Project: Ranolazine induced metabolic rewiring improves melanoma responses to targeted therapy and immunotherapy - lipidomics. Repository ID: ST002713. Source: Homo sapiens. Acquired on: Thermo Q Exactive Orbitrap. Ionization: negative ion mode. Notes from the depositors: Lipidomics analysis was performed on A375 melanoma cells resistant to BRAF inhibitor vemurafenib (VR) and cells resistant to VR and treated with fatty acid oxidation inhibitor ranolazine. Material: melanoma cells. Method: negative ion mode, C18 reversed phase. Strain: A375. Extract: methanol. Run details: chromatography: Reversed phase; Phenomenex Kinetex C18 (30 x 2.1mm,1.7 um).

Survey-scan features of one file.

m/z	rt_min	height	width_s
367.2491	1.82	9.8e3	6
142.0499	1.82	8.9e3	2
255.2461	1.82	1.7e4	8
186.1210	1.82	1.3e4	106
568.2686	1.82	1.3e4	5
459.2244	1.82	1.2e4	30
501.3071	1.82	9.3e3	4
569.2727	1.82	9.3e3	2
339.1816	1.82	8.8e3	4
393.1720	1.83	2.3e4	4
178.8582	1.83	1.3e4	32
221.0816	1.83	1.1e4	5
643.2898	1.83	1.0e4	3
396.1464	1.84	2.6e4	4
374.1400	1.84	1.9e4	6
162.0594	1.84	1.3e4	3
183.0113	1.84	1.0e4	3
383.2443	1.84	1.0e4	4
461.2763	1.84	1.0e4	5
397.2268	1.84	1.3e5	4
405.2862	1.84	4.2e4	14
527.6815	1.84	2.1e4	3
508.6733	1.84	1.6e4	5
595.2904	1.84	1.3e4	5
141.0544	1.84	1.1e4	2
228.1685	1.84	9.4e3	3
503.2866	1.84	8.9e3	3
231.1237	1.84	8.0e3	3
176.8582	1.84	7.9e3	4
441.2530	1.85	7.3e4	4
346.2601	1.85	2.4e4	10
343.1765	1.85	1.3e4	38
235.9691	1.85	1.3e4	3
291.2004	1.85	1.1e4	3
233.1546	1.86	8.3e4	5
529.3048	1.86	2.9e4	6
573.3303	1.86	1.5e4	9
404.2740	1.86	1.1e4	10
239.0672	1.86	8.7e3	3
485.2790	1.86	5.2e4	3
314.2423	1.86	1.3e4	21
406.2894	1.86	1.1e4	8
291.1607	1.87	1.9e4	4
156.0657	1.87	9.4e3	4
148.0758	1.88	9.5e3	3
555.2732	1.88	8.2e4	5
519.2974	1.88	1.3e4	7
355.0894	1.88	9.9e3	2
570.2841	1.89	2.1e4	4
445.2963	1.89	9.8e3	4
154.0500	1.89	8.6e3	13
441.2860	1.89	8.4e3	6
142.0499	1.89	8.3e3	5
645.3053	1.90	2.3e4	4
237.1496	1.90	1.1e4	14
285.2438	1.90	5.8e4	12
247.1705	1.90	1.9e4	6
701.3340	1.90	1.4e4	6
144.0656	1.90	9.5e3	6
431.1930	1.90	9.5e3	4
138.0550	1.90	8.3e3	4
303.2335	1.90	8.0e3	4
323.1902	1.91	2.5e4	4
201.8586	1.91	2.1e4	47
337.1851	1.91	1.7e4	10
421.2268	1.91	1.4e4	3
337.2378	1.91	1.2e4	42
417.2500	1.91	1.2e4	3
200.1369	1.91	1.1e4	69
403.2341	1.91	8.9e3	7
251.1655	1.91	8.6e3	3
429.3340	1.92	4.2e4	5
451.1515	1.92	3.0e4	4
483.3332	1.92	1.5e4	19
493.2651	1.92	1.3e4	8
305.1611	1.92	1.0e4	9
419.2656	1.92	9.3e3	13
345.1924	1.92	8.4e3	4
351.2159	1.93	2.4e4	14
413.2913	1.93	1.9e4	24
143.9904	1.93	1.1e4	23
164.0343	1.93	9.4e3	2
198.8640	1.93	9.0e3	13
621.3057	1.93	5.3e4	8
141.0546	1.93	1.4e4	10
177.8593	1.94	1.4e4	36
269.1974	1.94	1.3e4	10
166.0502	1.94	9.2e3	6
270.1640	1.94	7.8e3	6
526.3155	1.95	9.9e4	3
200.8584	1.95	8.2e4	77
281.2126	1.95	3.9e4	17
367.2157	1.95	2.5e4	4
223.1701	1.95	1.6e4	8
173.8817	1.96	8.9e3	7
515.6813	1.96	6.4e4	3
410.1622	1.96	3.3e4	4
407.1877	1.96	2.7e4	3
147.7879	1.96	1.6e4	3
557.2898	1.96	1.5e4	5
309.2440	1.96	8.6e3	2
238.9126	1.97	1.4e4	32
331.2130	1.97	1.4e4	5
144.0737	1.97	1.3e4	99
369.1922	1.97	1.3e4	11
576.3311	1.97	9.3e3	4
571.2902	1.98	2.9e4	3
611.0373	1.98	2.7e4	3
411.2417	1.98	1.9e4	5
455.2669	1.98	1.7e4	10
413.2547	1.98	1.1e4	3
313.2025	1.98	1.0e4	49
182.0816	1.98	1.0e4	11
499.2930	1.98	1.0e4	3
496.2684	1.98	3.0e4	6
622.3091	1.98	1.9e4	8
381.1137	1.98	1.4e4	3
522.2842	1.99	1.5e5	7
209.1180	1.99	1.3e4	76
404.1503	1.99	1.2e4	2
328.2578	1.99	1.2e4	7
174.9539	1.99	1.0e4	4
152.0344	1.99	9.6e3	13
231.1238	1.99	8.4e3	7
543.3188	1.99	7.7e3	3
498.2631	2.00	5.8e4	5
137.0233	2.00	1.0e4	6
285.0984	2.00	8.8e3	6
267.1602	2.00	8.1e3	7
403.2705	2.00	5.7e4	22
211.1700	2.00	3.3e4	40
441.3590	2.00	1.5e4	11
425.2913	2.00	1.5e4	28
209.1544	2.00	1.2e4	34
501.2709	2.00	1.0e4	9
167.0818	2.00	9.2e3	8
339.2542	2.01	1.7e4	34
567.2982	2.01	1.6e4	7
253.1082	2.01	1.0e4	24
200.1369	2.01	9.0e3	3
168.0658	2.02	1.1e4	7
230.9773	2.02	9.1e3	4
216.1238	2.02	8.3e3	5
337.2060	2.02	1.4e5	3
271.2281	2.02	1.4e5	30
303.1452	2.02	1.2e4	31
182.9207	2.02	8.1e3	6
333.2287	2.03	9.9e4	3
597.3057	2.03	6.5e4	6
564.0971	2.03	6.1e4	2
483.2741	2.03	1.8e4	8
478.2940	2.03	1.3e4	4
457.2811	2.03	1.2e4	45
250.1450	2.04	9.4e4	4
221.1545	2.04	3.2e4	5
477.2705	2.04	1.1e4	35
316.2131	2.04	8.1e3	4
307.1952	2.05	9.2e4	4
281.1746	2.05	1.2e4	11
311.2959	2.05	1.1e4	28
409.2363	2.06	2.7e4	3
611.0373	2.06	1.2e4	2
501.3073	2.06	1.0e4	4
173.8816	2.06	9.3e3	2
381.2321	2.07	9.4e4	3
161.9127	2.07	5.0e4	95
602.3470	2.07	4.2e4	6
388.2532	2.07	4.0e4	3
450.2630	2.07	3.9e4	8
404.2739	2.07	1.4e4	12
429.2497	2.07	1.2e4	16
405.2133	2.07	1.2e4	2
401.2549	2.07	1.2e4	21
198.9037	2.08	3.8e4	43
424.1779	2.08	2.2e4	4
408.2522	2.08	2.0e4	4
421.2042	2.08	1.8e4	3
235.1339	2.08	1.0e4	5
509.2888	2.08	8.5e4	3
425.2583	2.08	6.2e4	3
540.3313	2.08	3.4e4	4
415.2708	2.08	1.8e4	13
361.1873	2.08	1.2e4	33
289.1659	2.08	1.0e4	5
469.2836	2.09	4.4e4	4
626.3472	2.09	4.1e4	4
513.3098	2.09	2.2e4	3
255.2469	2.09	2.0e4	21
557.3348	2.09	2.0e4	6
585.3068	2.09	1.6e4	2
603.3522	2.09	1.3e4	3
517.3021	2.09	1.2e4	5
417.2502	2.09	9.2e3	8
321.2202	2.10	3.0e4	6
633.3085	2.10	1.5e4	3
249.1861	2.10	5.8e4	3
1395.7508	2.10	3.1e4	4
144.0656	2.10	1.2e4	6
503.2869	2.10	1.2e4	6
275.1142	2.10	1.1e4	7
345.1923	2.10	1.1e4	10
329.1247	2.10	1.1e4	3
182.9207	2.10	9.5e3	3
165.0401	2.11	1.7e5	3
578.3470	2.11	1.2e5	7
149.0086	2.11	1.1e5	3
435.2505	2.11	1.8e4	3
385.2236	2.11	1.4e4	24
237.1496	2.11	1.2e4	10
209.1544	2.11	1.1e4	3
461.2764	2.11	1.0e4	5
266.1517	2.11	1.0e4	5
524.3359	2.12	4.4e4	4
300.2627	2.12	3.4e4	21
306.2012	2.12	1.7e4	16
314.2423	2.12	1.7e4	13
166.0396	2.12	1.5e4	2
450.3595	2.12	1.1e4	4
453.3225	2.12	1.1e4	3
399.3119	2.12	1.1e4	4
418.2156	2.12	1.0e4	3
373.2962	2.12	1.3e4	6
365.2696	2.12	1.2e4	8
351.2219	2.13	5.1e4	3
417.2863	2.13	3.9e4	10
237.1860	2.13	1.4e4	4
373.0455	2.13	1.1e4	5
476.2787	2.14	6.3e4	6
471.2238	2.14	1.1e4	5
415.3071	2.14	1.1e4	3
419.3024	2.14	1.1e4	5
683.3237	2.14	1.0e4	2
211.1085	2.14	9.6e3	5
371.2805	2.14	3.6e4	9
193.0865	2.14	1.3e4	75
497.3490	2.14	1.1e4	16
503.2502	2.14	1.0e4	3
566.3470	2.15	5.2e4	12
399.0976	2.15	1.1e4	3
242.1841	2.15	9.4e3	4
321.2109	2.16	8.2e4	4
429.2862	2.16	4.5e4	10
628.3626	2.16	4.1e4	5
429.1082	2.16	2.2e4	2
422.2683	2.16	1.8e4	7
445.2084	2.16	1.3e4	23
141.0546	2.16	1.3e4	10
170.0815	2.16	1.0e4	3
297.1713	2.17	1.1e4	4
182.0816	2.17	9.5e3	3
355.0894	2.17	6.9e4	3
395.2474	2.17	4.3e4	4
329.1973	2.17	1.7e4	20
251.0599	2.17	1.1e4	5
343.2492	2.17	1.0e4	3
313.2752	2.18	5.2e4	11
439.2734	2.18	2.7e4	4
353.2162	2.18	2.4e4	4
464.2786	2.18	2.1e4	6
154.0864	2.18	1.1e4	7
379.2470	2.19	2.7e4	6
483.2992	2.19	2.1e4	4
409.2963	2.19	1.7e4	18
299.1140	2.19	1.3e4	19
164.0709	2.19	1.2e4	11
127.0389	2.19	1.2e4	98
455.2659	2.19	9.8e3	4
457.3662	2.20	3.1e4	4
729.3842	2.20	2.8e4	3
604.3626	2.20	2.7e4	6
372.1610	2.20	2.2e4	8
321.2437	2.20	1.6e4	11
571.3496	2.20	1.6e4	10
179.6175	2.20	1.2e4	3
198.8640	2.20	9.7e3	3
480.3100	2.20	9.9e4	4
636.3501	2.20	1.9e4	6
147.0653	2.20	1.7e4	6
207.1235	2.20	1.7e4	5
141.0545	2.20	1.6e4	6
152.0344	2.20	1.1e4	6
203.0921	2.20	1.1e4	6
333.1924	2.20	1.1e4	2
453.3589	2.20	9.8e3	3
359.2443	2.21	7.3e4	4
557.3196	2.21	2.2e4	4
138.0186	2.21	1.7e4	121
541.3367	2.21	1.6e4	13
355.2130	2.21	1.1e4	12
219.9773	2.21	1.1e4	4
275.2018	2.22	2.0e4	5
664.4205	2.22	1.6e4	3
413.2914	2.22	1.2e4	3
449.2400	2.22	1.1e4	6
177.1126	2.22	1.1e4	2
390.2690	2.22	2.5e4	3
326.2788	2.22	1.4e4	3
231.1237	2.22	1.1e4	9
502.2952	2.23	3.6e4	6
219.1752	2.24	6.1e4	14
687.4125	2.24	4.9e4	3
637.3964	2.24	4.8e4	3
750.4083	2.24	2.5e4	3
413.3277	2.24	2.3e4	14
309.2438	2.24	1.7e4	20
847.3955	2.24	1.6e4	2
370.3049	2.24	1.5e4	4
411.2392	2.24	1.4e4	3
144.0737	2.24	1.1e4	3
345.2286	2.24	1.2e5	4
429.1082	2.24	2.6e4	4
405.2864	2.24	1.7e4	2
365.2371	2.24	1.5e4	2
583.3360	2.25	2.3e4	6
520.3863	2.25	2.1e4	4
662.3659	2.25	1.6e4	2
297.2073	2.25	1.4e4	53
457.2813	2.25	1.2e4	3
506.3252	2.26	6.4e4	3
355.0894	2.26	5.4e4	5
618.3165	2.26	1.6e4	3
517.2660	2.26	1.1e4	4
617.3128	2.26	2.3e4	3
492.3465	2.28	2.1e4	7
510.3203	2.28	1.9e4	2
255.2464	2.28	1.7e4	3
299.2019	2.29	3.4e4	4
435.2740	2.29	1.9e4	3
385.2600	2.29	1.9e4	54
630.3779	2.29	1.9e4	6
333.1924	2.29	1.6e4	4
431.1927	2.29	1.5e4	27
325.1660	2.29	1.5e4	16
174.8603	2.29	1.4e4	5
314.2423	2.29	1.3e4	9
525.3801	2.29	1.2e4	3
299.2594	2.29	1.7e5	22
538.3520	2.29	1.2e5	4
401.1639	2.29	5.8e4	3
563.2713	2.29	1.6e4	3
423.3122	2.29	1.6e4	6
183.0041	2.29	1.6e4	59
451.3434	2.29	1.5e4	15
178.8582	2.29	1.2e4	6
154.0864	2.29	1.2e4	5
347.2443	2.30	1.3e5	3
540.3679	2.30	1.2e5	3
427.1602	2.30	7.8e4	3
337.2154	2.30	4.3e4	3
397.2963	2.30	2.2e4	26
463.2915	2.30	2.0e4	11
426.1641	2.30	1.9e4	3
255.2468	2.30	1.8e4	5
443.2656	2.30	1.7e4	12
253.1083	2.30	1.6e4	10
373.2236	2.30	1.5e4	10
341.1093	2.30	1.5e4	110
483.4060	2.30	1.5e4	8
355.2132	2.30	1.4e4	5
481.3535	2.30	1.3e4	8
526.2529	2.30	1.3e4	19
373.1508	2.30	1.3e4	4
160.9786	2.30	1.3e4	4
391.3161	2.30	1.3e4	6
528.3101	2.31	1.2e5	5
469.3902	2.31	3.1e4	18
585.3645	2.31	2.9e4	5
475.2907	2.31	2.0e4	10
433.3327	2.31	1.6e4	2
467.3383	2.31	1.6e4	26
381.3016	2.31	1.5e4	21
427.2339	2.31	1.2e4	6
311.2595	2.32	9.4e4	17
568.3628	2.32	6.2e4	5
443.3019	2.32	5.3e4	9
481.2998	2.32	5.2e4	5
740.4732	2.32	2.6e4	4
411.2390	2.32	1.2e4	2
186.1211	2.32	1.1e4	4
459.3336	2.33	3.9e4	4
606.3783	2.33	2.5e4	5
166.9929	2.33	2.0e4	122
405.2135	2.33	1.5e4	17
750.4078	2.33	1.4e4	2
305.1611	2.33	1.3e4	8
323.2595	2.33	8.6e4	6
412.3430	2.33	3.1e4	3
183.0657	2.33	1.8e4	34
153.0548	2.33	1.7e4	71
151.0391	2.33	1.5e4	116
788.5464	2.33	1.3e4	2
309.2052	2.34	6.9e4	4
247.1187	2.34	6.3e4	3
225.0250	2.34	5.3e4	3
136.0757	2.34	3.3e4	38
240.0585	2.34	2.7e4	3
255.2192	2.34	2.2e4	73
241.0566	2.34	2.0e4	5
295.1899	2.34	1.5e4	3
441.2506	2.34	1.4e4	8
